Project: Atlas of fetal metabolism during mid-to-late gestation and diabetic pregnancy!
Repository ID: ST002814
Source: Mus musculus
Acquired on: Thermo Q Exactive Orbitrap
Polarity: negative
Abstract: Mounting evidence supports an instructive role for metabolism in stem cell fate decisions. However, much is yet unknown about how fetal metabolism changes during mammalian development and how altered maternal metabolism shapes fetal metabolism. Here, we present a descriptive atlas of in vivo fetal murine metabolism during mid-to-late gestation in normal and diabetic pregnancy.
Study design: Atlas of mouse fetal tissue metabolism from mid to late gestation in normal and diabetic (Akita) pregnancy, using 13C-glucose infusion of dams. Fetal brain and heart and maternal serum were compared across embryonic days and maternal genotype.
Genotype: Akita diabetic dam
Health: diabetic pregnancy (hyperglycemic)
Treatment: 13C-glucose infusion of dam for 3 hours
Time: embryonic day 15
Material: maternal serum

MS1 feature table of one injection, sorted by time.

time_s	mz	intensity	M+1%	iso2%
286	272.0489	2.4e4	-	-
286	212.0582	2.1e4	-	-
286	373.0904	2.1e4	-	-
286	313.0334	2.0e4	-	-
286	284.1433	1.9e4	-	-
286	138.9859	1.8e4	-	-
290	173.0551	2.1e5	10	-
290	130.1258	1.3e5	-	-
290	190.0809	1.1e5	-	-
290	201.1116	9.3e4	-	-
290	115.0019	8.9e4	-	-
290	116.9579	5.7e4	-	-
290	130.0768	3.4e4	-	-
290	232.0249	3.2e4	-	-
290	244.0306	3.0e4	-	-
290	253.0771	2.7e4	-	-
290	103.0667	2.6e4	-	-
290	279.1267	2.3e4	-	-
293	144.0285	2.2e5	18	11
293	267.0723	2.0e5	13	-
293	182.9711	9.2e4	-	-
293	322.0074	6.3e4	-	-
293	218.0444	5.2e4	-	-
293	209.0400	4.7e4	-	-
293	100.0387	4.0e4	-	-
293	148.0602	2.8e4	-	-
293	131.0081	2.4e4	-	-
293	134.0806	2.2e4	-	-
293	253.0487	1.9e4	-	-
296	235.9522	3.3e5	-	-
296	320.1600	3.1e5	13	-
296	317.0991	1.3e5	-	-
296	288.0589	1.3e5	-	-
296	183.0294	1.2e5	-	-
296	206.0451	1.2e5	-	-
296	126.0180	1.1e5	-	-
296	266.0620	6.9e4	-	-
296	406.1964	4.8e4	-	-
296	185.0277	4.0e4	-	-
296	269.0403	4.0e4	-	-
